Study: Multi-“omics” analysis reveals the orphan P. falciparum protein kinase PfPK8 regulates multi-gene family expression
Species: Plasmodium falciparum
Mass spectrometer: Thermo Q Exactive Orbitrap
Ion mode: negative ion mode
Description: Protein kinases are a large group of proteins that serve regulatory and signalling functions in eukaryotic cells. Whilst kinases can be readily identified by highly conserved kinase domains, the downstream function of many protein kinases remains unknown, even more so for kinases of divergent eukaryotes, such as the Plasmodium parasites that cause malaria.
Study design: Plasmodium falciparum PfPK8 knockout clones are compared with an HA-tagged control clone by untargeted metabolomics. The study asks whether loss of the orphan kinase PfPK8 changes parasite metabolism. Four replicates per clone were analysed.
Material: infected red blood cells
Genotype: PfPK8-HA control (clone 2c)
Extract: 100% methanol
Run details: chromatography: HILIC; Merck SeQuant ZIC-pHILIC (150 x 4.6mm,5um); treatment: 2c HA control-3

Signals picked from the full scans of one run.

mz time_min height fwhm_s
173.045 4.42 7.9e4 13
187.007 4.43 2.6e5 25
94.980 4.43 1.7e5 41
285.134 4.43 1.0e5 10
369.250 4.43 9.4e4 5
94.291 4.43 8.5e4 5
89.043 4.43 8.3e4 17
103.040 4.43 7.2e4 14
758.499 4.43 6.8e4 10
199.134 4.45 5.3e5 11
208.061 4.45 4.2e5 9
173.118 4.45 1.6e5 12
778.565 4.45 1.3e5 14
537.508 4.45 9.2e4 7
685.506 4.45 7.9e4 6
243.124 4.47 4.5e5 15
149.108 4.47 3.2e5 9
91.022 4.47 1.7e5 21
164.072 4.47 1.1e5 9
336.327 4.47 8.7e4 8
112.973 4.47 7.0e4 11
299.223 4.48 4.3e5 10
112.977 4.48 2.9e5 6
224.093 4.48 2.8e5 10
125.097 4.48 1.1e5 9
648.627 4.48 9.7e4 9
250.145 4.48 8.8e4 14
820.409 4.48 8.4e4 6
239.140 4.48 8.1e4 28
170.113 4.48 7.5e4 17
101.024 4.48 7.5e4 6
735.530 4.48 7.1e4 7
887.563 4.48 7.1e4 10
255.255 4.50 1.9e5 7
206.163 4.50 1.8e5 17
813.549 4.50 9.6e4 18
644.600 4.50 7.1e4 5
153.092 4.50 6.7e4 17
400.253 4.50 6.2e4 6
311.140 4.51 8.8e4 6
247.170 4.51 7.6e4 23
149.609 4.51 7.2e4 6
227.129 4.53 2.5e5 16
215.165 4.53 1.5e5 8
211.097 4.53 1.2e5 8
90.953 4.53 8.8e4 9
379.753 4.53 8.3e4 8
911.566 4.53 8.2e4 11
1009.747 4.53 6.4e4 8
490.306 4.53 6.0e4 3
255.197 4.54 1.8e5 5
526.294 4.54 1.3e5 9
163.105 4.54 8.5e4 14
690.504 4.54 8.2e4 15
727.521 4.54 7.0e4 21
1013.779 4.54 6.4e4 26
830.593 4.54 6.2e4 12
112.993 4.56 2.3e5 23
163.076 4.56 2.2e5 10
341.233 4.56 1.0e5 5
217.144 4.56 8.3e4 13
758.572 4.56 8.2e4 9
358.303 4.56 6.6e4 6
88.040 4.56 6.4e4 21
867.562 4.56 5.8e4 23
94.292 4.57 7.7e4 10
779.563 4.57 7.4e4 3
393.263 4.57 7.0e4 12
502.294 4.57 6.5e4 10
259.155 4.59 9.5e4 19
284.114 4.59 9.1e4 6
234.158 4.59 6.2e4 6
697.483 4.59 5.9e4 13
255.124 4.59 5.7e4 9
112.977 4.60 3.0e5 3
114.990 4.60 6.2e4 11
271.118 4.62 8.8e4 8
860.537 4.62 6.5e4 13
237.080 4.62 6.1e4 10
94.067 4.62 5.8e4 15
278.221 4.62 5.8e4 6
149.082 4.62 5.8e4 11
88.286 4.62 5.3e4 4
584.356 4.63 3.0e5 15
498.263 4.63 8.9e4 9
435.252 4.63 8.7e4 8
230.111 4.63 6.3e4 11
185.118 4.65 4.6e5 10
142.100 4.65 3.7e5 9
142.602 4.65 1.1e5 6
476.278 4.66 2.7e5 10
480.309 4.66 2.2e5 16
112.995 4.66 2.2e5 7
386.238 4.66 2.0e5 8
271.167 4.66 1.3e5 8
294.179 4.66 1.0e5 12
197.082 4.66 8.6e4 10
1013.776 4.66 5.8e4 4
478.294 4.68 5.1e5 14
582.341 4.68 5.0e5 14
229.108 4.68 4.1e5 13
242.176 4.68 3.6e5 9
580.325 4.68 1.7e5 12
585.360 4.68 1.1e5 13
281.265 4.68 9.2e4 15
111.081 4.68 8.5e4 6
578.310 4.68 8.5e4 9
90.953 4.68 7.9e4 19
110.008 4.68 6.6e4 6
729.527 4.68 5.1e4 7
540.331 4.70 2.6e5 14
500.278 4.70 1.6e5 14
201.150 4.70 1.3e5 8
203.129 4.70 9.5e4 10
570.378 4.70 6.8e4 6
268.083 4.70 6.5e4 6
809.577 4.70 6.4e4 18
875.685 4.70 5.7e4 7
193.123 4.70 5.6e4 8
477.282 4.71 7.6e4 11
155.071 4.71 7.5e4 14
255.113 4.73 1.1e5 8
245.139 4.73 8.6e4 11
213.113 4.74 3.6e5 9
255.260 4.74 2.7e5 4
526.317 4.74 2.7e5 10
112.978 4.74 2.4e5 16
474.263 4.74 2.3e5 8
448.308 4.74 1.8e5 8
568.362 4.74 1.4e5 10
512.301 4.74 1.2e5 6
391.285 4.74 1.0e5 7
485.262 4.74 8.3e4 5
141.092 4.74 7.0e4 11
178.051 4.76 4.3e5 6
135.092 4.76 3.8e5 5
214.145 4.76 1.4e5 7
313.202 4.76 1.2e5 10
134.061 4.76 1.0e5 6
169.087 4.76 9.1e4 7
183.103 4.76 8.2e4 13
243.171 4.76 7.8e4 7
541.334 4.76 7.8e4 10
331.130 4.76 7.6e4 4
300.192 4.76 7.1e4 5
315.181 4.76 6.4e4 7
237.125 4.77 5.2e5 8
154.087 4.77 2.1e5 6
193.051 4.77 1.9e5 9
331.188 4.77 1.6e5 7
648.336 4.77 1.5e5 6
542.346 4.77 1.5e5 8
231.124 4.77 1.3e5 6
254.103 4.77 1.3e5 5
141.056 4.77 1.0e5 6
590.294 4.77 9.6e4 5
241.108 4.77 9.2e4 13
316.166 4.77 9.0e4 4
112.997 4.77 9.0e4 6
243.087 4.77 8.4e4 6
87.009 4.77 6.7e4 9
199.098 4.79 4.8e5 6
597.386 4.79 4.6e5 5
201.077 4.79 4.1e5 6
381.178 4.79 4.0e5 5
411.274 4.79 3.5e5 5
242.139 4.79 3.4e5 6
229.156 4.79 3.3e5 7
128.084 4.79 3.0e5 5
384.845 4.79 2.9e5 6
254.698 4.79 2.8e5 5
356.219 4.79 2.6e5 6
394.210 4.79 2.5e5 6
596.402 4.79 2.2e5 6
241.144 4.79 1.9e5 6
306.076 4.79 1.8e5 6
299.186 4.79 1.7e5 6
311.131 4.79 1.7e5 5
187.134 4.79 1.6e5 6
336.655 4.79 1.6e5 4
152.535 4.79 1.5e5 4
189.113 4.79 1.5e5 6
145.087 4.79 1.5e5 6
257.139 4.79 1.4e5 7
142.082 4.79 1.4e5 4
217.108 4.79 1.4e5 20
484.303 4.79 1.3e5 6
127.076 4.79 1.3e5 6
189.077 4.79 1.2e5 4
97.066 4.79 1.2e5 6
725.828 4.79 1.0e5 5
169.051 4.79 9.9e4 6
215.129 4.80 4.9e5 8
445.699 4.80 3.9e5 7
143.071 4.80 3.6e5 11
413.241 4.80 3.6e5 6
272.161 4.80 3.5e5 5
408.226 4.80 3.5e5 6
241.156 4.80 3.4e5 9
187.061 4.80 3.2e5 6
483.318 4.80 3.1e5 6
431.251 4.80 2.9e5 6
114.069 4.80 2.9e5 4
121.076 4.80 2.9e5 5
438.235 4.80 2.8e5 6
424.221 4.80 2.8e5 6
407.280 4.80 2.8e5 5
688.332 4.80 2.7e5 6
525.236 4.80 2.6e5 6
264.117 4.80 2.1e5 6
238.072 4.80 2.1e5 6
536.236 4.80 2.0e5 6
599.305 4.80 2.0e5 6
157.051 4.80 2.0e5 6
715.468 4.80 1.9e5 6
285.171 4.80 1.8e5 5
357.647 4.80 1.8e5 6
286.177 4.80 1.8e5 5
228.124 4.80 1.7e5 8
423.225 4.80 1.6e5 5
271.155 4.80 1.6e5 8
763.364 4.80 1.6e5 5
380.175 4.80 1.5e5 4
504.218 4.80 1.5e5 5
585.289 4.80 1.4e5 6
892.406 4.80 1.4e5 10
467.324 4.80 1.4e5 6
213.077 4.80 1.3e5 6
173.118 4.80 1.3e5 6
203.093 4.80 1.3e5 6
149.090 4.80 1.3e5 6
459.246 4.80 1.2e5 5
175.098 4.80 1.2e5 5
575.292 4.80 1.2e5 6
107.061 4.80 1.2e5 4
470.226 4.80 1.2e5 6
245.103 4.80 1.2e5 5
240.087 4.80 1.1e5 7
273.134 4.80 1.0e5 6
227.092 4.80 8.7e4 7
470.285 4.80 8.5e4 7
335.160 4.80 7.1e4 6
215.139 4.80 6.2e4 10
145.051 4.82 2.7e5 12
741.519 4.82 2.6e5 5
665.327 4.82 2.0e5 6
1096.473 4.82 2.0e5 6
366.214 4.82 1.6e5 6
716.305 4.82 1.5e5 6
577.771 4.82 1.5e5 6
171.066 4.82 1.5e5 7
113.024 4.82 1.4e5 7
761.358 4.82 1.4e5 5
357.202 4.82 1.3e5 7
152.072 4.82 1.2e5 13
623.268 4.82 1.2e5 4
173.045 4.82 1.2e5 39
143.035 4.82 1.1e5 47
497.335 4.82 9.9e4 6
135.074 4.82 8.9e4 3
186.114 4.82 8.5e4 10
509.747 4.82 8.3e4 5
544.262 4.82 7.2e4 4
334.151 4.82 7.0e4 6
530.233 4.82 6.9e4 10
131.071 4.82 5.6e4 22
369.250 4.83 3.5e5 10
440.251 4.83 2.9e5 6
479.206 4.83 1.3e5 6
230.139 4.83 1.2e5 6
227.140 4.83 1.2e5 11
91.288 4.83 1.2e5 94
243.123 4.83 1.1e5 6
713.328 4.83 1.0e5 5
288.382 4.83 8.3e4 5
178.098 4.83 7.9e4 6
180.067 4.83 7.0e4 6
647.618 4.85 1.2e5 12
170.082 4.85 1.1e5 20
769.501 4.85 7.6e4 6
354.052 4.85 7.5e4 6
659.491 4.85 6.4e4 5
113.061 4.85 5.6e4 27
87.045 4.86 1.5e5 24
255.261 4.86 1.4e5 24
469.278 4.86 1.0e5 8
259.118 4.86 7.0e4 16
351.822 4.86 6.8e4 6
283.297 4.88 1.3e5 21
201.124 4.90 1.8e5 18
700.501 4.90 8.2e4 47
392.761 4.90 7.0e4 8
894.588 4.90 6.8e4 8
726.510 4.90 6.0e4 9
149.082 4.90 5.6e4 8
190.054 4.91 2.1e5 19
359.125 4.91 9.9e4 10
777.557 4.91 9.8e4 43
405.227 4.91 6.6e4 9
800.546 4.91 5.9e4 8
155.046 4.93 5.4e4 7
224.165 4.93 5.1e4 18
94.067 4.93 5.0e4 6
713.495 4.94 2.4e5 135
638.508 4.94 1.3e5 69
664.524 4.94 1.0e5 68
231.135 4.94 7.1e4 5
147.030 4.94 6.1e4 8
144.067 4.96 1.7e5 109
701.508 4.96 6.6e4 12
98.967 4.96 6.3e4 7
112.993 4.98 2.0e5 9
165.019 4.98 1.7e5 45
94.292 4.98 5.9e4 120
299.027 4.98 5.1e4 10
820.408 4.99 5.8e4 11
164.035 5.01 2.7e5 78
412.220 5.01 2.2e5 17
722.513 5.01 7.2e4 20
779.565 5.01 6.9e4 8
90.953 5.01 6.5e4 7
295.140 5.01 5.6e4 6
309.129 5.01 5.6e4 13
375.188 5.01 5.4e4 19
131.035 5.02 9.6e4 40
781.545 5.02 5.5e4 12
867.560 5.02 5.3e4 33
205.606 5.04 1.0e5 10
169.098 5.05 2.1e5 73
778.567 5.05 1.3e5 40
894.588 5.05 6.7e4 15
90.953 5.05 5.7e4 15
741.527 5.07 3.2e5 140
832.601 5.07 8.6e4 30
830.591 5.07 7.2e4 39
674.485 5.07 6.0e4 8
413.223 5.07 5.1e4 13
308.125 5.08 3.9e5 19
746.507 5.08 7.7e4 37
803.565 5.08 5.2e4 16
158.082 5.10 7.8e4 25
635.489 5.10 7.3e4 35
255.268 5.11 8.3e4 17
99.009 5.11 8.2e4 26
283.306 5.11 7.1e4 15
267.146 5.13 1.5e5 21
828.576 5.13 5.4e4 10
983.733 5.13 5.2e4 25
305.249 5.16 6.7e4 6
357.089 5.18 6.8e4 22
820.735 5.18 5.4e4 8
897.606 5.18 5.2e4 13
91.174 5.19 5.8e4 13
121.041 5.19 5.6e4 21
243.135 5.22 1.0e5 32
417.199 5.24 2.0e5 28
453.210 5.24 5.1e4 18
281.265 5.27 5.3e4 57
112.977 5.29 2.0e5 23
96.970 5.29 1.3e5 103
166.040 5.29 7.7e4 28
341.183 5.30 2.0e5 34
112.973 5.30 6.6e4 7
208.096 5.32 6.9e4 26
833.605 5.33 5.1e4 19
90.953 5.35 5.5e4 31
314.079 5.36 1.1e5 80
809.576 5.38 5.8e4 16
91.174 5.38 5.6e4 34
112.994 5.41 1.8e5 12
373.172 5.41 6.9e4 27
392.760 5.41 5.7e4 21
255.243 5.43 1.2e5 26
166.040 5.43 7.4e4 51
701.510 5.43 6.9e4 55
283.307 5.43 6.1e4 10
138.056 5.46 1.5e5 24
114.990 5.47 5.1e4 15
729.528 5.49 5.5e4 6
727.519 5.51 5.2e4 17
255.255 5.52 1.0e5 20
112.997 5.54 6.4e4 8
187.109 5.55 1.5e5 46
473.207 5.55 8.4e4 37
722.513 5.55 8.0e4 23
394.270 5.57 6.5e4 22
282.280 5.62 6.6e4 18
392.760 5.63 6.0e4 21
255.243 5.65 1.1e5 19
112.993 5.66 2.0e5 42
112.975 5.66 9.4e4 8
112.978 5.68 2.0e5 24
112.979 5.71 1.4e5 16
258.134 5.73 1.0e5 48
213.124 5.74 9.5e4 35
832.577 5.74 7.3e4 40
726.508 5.74 6.3e4 9
87.618 5.76 5.0e4 14
217.119 5.77 2.6e5 48
98.967 5.77 5.3e4 16
